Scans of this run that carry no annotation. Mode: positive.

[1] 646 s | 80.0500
strong (>30%): 53.003 80.050
medium (5-30%): 53.998
weak (<5%): 53.039 53.076 75.064

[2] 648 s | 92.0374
strong (>30%): 52.019
medium (5-30%): 59.931 65.027 89.002

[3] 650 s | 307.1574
strong (>30%): 213.007 214.986 229.001
medium (5-30%): 197.012 198.991 225.043 230.980 232.996 239.058 241.037 247.012 248.990 255.053 257.033 307.156
weak (<5%): 57.071 81.070 95.086 109.101 219.909 229.025 267.090 275.043

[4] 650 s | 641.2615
strong (>30%): 571.255 581.239 599.249
medium (5-30%): 220.008 220.034 253.169 261.138 475.211 483.238 511.239 515.261 539.230 543.255 547.270 553.244 567.217 623.280
weak (<5%): 238.146 251.155 303.329 336.270 393.195 437.196 457.703 462.206 463.216 465.189 477.229 496.211 500.239 508.206 521.220 526.215 528.234 545.254 549.232

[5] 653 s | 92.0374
strong (>30%): 52.019
medium (5-30%): 65.027 66.022 89.002

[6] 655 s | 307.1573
strong (>30%): 214.986 229.001
medium (5-30%): 197.012 198.991 213.007 225.042 230.981 232.996 239.059 241.038 247.012 248.991 255.053 257.032 307.158
weak (<5%): 95.086 176.982 177.925 194.997 210.992 214.964 239.023 267.090 275.045 283.085 303.330

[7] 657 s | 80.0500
strong (>30%): 53.003 80.050
medium (5-30%): 53.998

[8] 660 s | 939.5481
strong (>30%): 497.182 556.195 629.224
medium (5-30%): 524.165 569.203 597.199 661.250
weak (<5%): 69.912 139.043 303.328 468.182 496.176 514.182 528.200 541.175 557.206 587.217 600.184

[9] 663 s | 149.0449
strong (>30%): 65.039 91.058 121.029 149.045
medium (5-30%): 73.048 75.027 93.037 93.071 121.039

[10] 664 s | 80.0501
strong (>30%): 53.003 80.050
medium (5-30%): 53.998
weak (<5%): 54.564 78.450

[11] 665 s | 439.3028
strong (>30%): 379.282 439.302
weak (<5%): 57.075 62.019 63.976 351.825 423.357

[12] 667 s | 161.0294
strong (>30%): 133.035 151.045 161.029
medium (5-30%): 103.024 121.035 133.065
weak (<5%): 85.014 86.993 105.004 105.070 115.024 119.086 123.014 131.019 133.101 149.029 156.050

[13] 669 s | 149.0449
strong (>30%): 65.039 73.047 91.058 121.029 149.045
medium (5-30%): 93.037 110.146 121.038

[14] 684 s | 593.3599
strong (>30%): 251.047 307.109 363.172
medium (5-30%): 57.071 419.235
weak (<5%): 79.938 83.050 101.060 135.880 251.077 303.333 307.150 475.294 533.253

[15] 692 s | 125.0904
strong (>30%): 84.045 125.091
medium (5-30%): 83.061 84.064

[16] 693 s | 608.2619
strong (>30%): 475.212 503.207 533.218 535.234 548.275 549.249 593.240
medium (5-30%): 173.860 420.865 432.189 434.248 447.225 461.205 462.227 476.214 477.227 489.225 505.224 507.245 517.219 521.245 537.214 565.242 576.240 579.238 580.268 591.265

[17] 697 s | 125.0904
strong (>30%): 84.045 125.091
medium (5-30%): 83.061 84.064
weak (<5%): 107.061

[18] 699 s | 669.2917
strong (>30%): 523.271 582.284 669.292
medium (5-30%): 218.983 435.215 436.225 449.233 463.207 495.238 522.260 532.244 535.229 550.258 564.268 577.242 581.271 591.257 609.271
weak (<5%): 303.314 461.194 473.234 475.219 476.215 486.200 490.238 491.243 493.185 507.237 518.224 521.250 533.245 551.261 565.278 567.258 580.231 651.276

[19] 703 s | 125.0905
strong (>30%): 84.045 125.091
medium (5-30%): 83.061 84.064
weak (<5%): 72.082

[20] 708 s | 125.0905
strong (>30%): 84.045 125.091
medium (5-30%): 83.061 84.064
weak (<5%): 98.878

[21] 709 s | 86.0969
strong (>30%): 58.066 86.097
medium (5-30%): 56.050 56.966 57.071

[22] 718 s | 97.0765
strong (>30%): 97.076
medium (5-30%): 56.050 69.045 70.066
weak (<5%): 58.916

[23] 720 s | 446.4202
strong (>30%): 89.060 122.948 153.012 299.227 431.183

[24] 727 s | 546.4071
strong (>30%): 74.097
medium (5-30%): 57.071 305.130 361.192 417.252
weak (<5%): 193.012

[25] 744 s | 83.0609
strong (>30%): 56.050 83.061
medium (5-30%): 55.055

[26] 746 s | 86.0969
strong (>30%): 57.071 58.066 86.097
weak (<5%): 68.050 73.067

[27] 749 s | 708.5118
strong (>30%): 383.140 439.203 495.266 551.328 607.391
medium (5-30%): 57.071 221.803 327.078 663.453
weak (<5%): 55.028 212.796 423.947 466.279

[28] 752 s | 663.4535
strong (>30%): 327.078 383.140 439.203 495.266 551.328
medium (5-30%): 57.071 607.386
weak (<5%): 55.028 104.112 124.097 251.045 439.134 477.889 495.333

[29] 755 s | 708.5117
strong (>30%): 383.141 439.203 495.266 551.328
medium (5-30%): 57.071 303.318 327.077 607.392
weak (<5%): 52.009 55.028 55.031 190.932 315.342 356.655 495.182 495.336 495.349 663.450

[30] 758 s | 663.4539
strong (>30%): 327.078 383.140 439.203 495.266 551.329
medium (5-30%): 57.071 607.391
weak (<5%): 55.028 147.117 250.011 251.046 303.312 307.109 383.084 391.434 495.333 495.352 551.237

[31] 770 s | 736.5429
strong (>30%): 74.097
medium (5-30%): 57.071 303.329 313.274 495.268 496.294
weak (<5%): 57.034 69.070 71.086 73.029 81.070 83.086 85.029 87.917 95.086 95.093 97.029 111.117 127.039 127.115 135.116 285.242 311.259 383.139 439.201 482.279 501.989 551.327 710.867 729.433

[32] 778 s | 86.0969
strong (>30%): 58.066 86.097
medium (5-30%): 57.071
weak (<5%): 54.992 56.050

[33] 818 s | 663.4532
strong (>30%): 327.078 383.140 439.203 495.266 551.329
medium (5-30%): 57.071 607.388
weak (<5%): 55.028 55.031 147.117 161.131 251.046 307.109 462.402 495.180 495.335 495.351 522.453 591.993

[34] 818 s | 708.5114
strong (>30%): 383.140 439.203 495.266 551.325
medium (5-30%): 57.070 327.077 607.394 663.450
weak (<5%): 77.907 106.011 183.865 561.917

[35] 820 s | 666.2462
strong (>30%): 74.097
medium (5-30%): 52.008 57.071 441.210 467.738 497.273 498.274

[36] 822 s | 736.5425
strong (>30%): 74.097
medium (5-30%): 57.071 383.141 439.203 495.266 551.329
weak (<5%): 327.077 607.391

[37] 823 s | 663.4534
strong (>30%): 327.078 383.140 439.203 495.266 551.328
medium (5-30%): 57.071 607.389
weak (<5%): 55.028 55.031 147.117 251.047 307.110

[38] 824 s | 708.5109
strong (>30%): 383.141 439.203 495.265 551.328 607.392
medium (5-30%): 57.071 303.325 327.078 663.444
weak (<5%): 55.028 55.031 84.958 376.267 495.182

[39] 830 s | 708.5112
strong (>30%): 383.141 439.204 495.266 551.327 607.390
medium (5-30%): 57.071 327.077 663.453
weak (<5%): 55.029 59.959 147.116 154.160 252.292 495.326

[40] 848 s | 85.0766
strong (>30%): 58.066 85.077
medium (5-30%): 68.050

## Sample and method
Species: Synechococcus elongatus
Mass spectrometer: Q Exactive HF
Preparation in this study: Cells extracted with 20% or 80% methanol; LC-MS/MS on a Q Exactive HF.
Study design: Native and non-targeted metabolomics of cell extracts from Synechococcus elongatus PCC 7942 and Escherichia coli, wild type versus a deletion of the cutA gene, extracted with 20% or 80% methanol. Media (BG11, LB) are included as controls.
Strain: PCC 7942
Extract: 80% methanol
Genotype: wild type
Project: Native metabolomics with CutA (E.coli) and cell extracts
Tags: Native metabolomics, CutA
Accession: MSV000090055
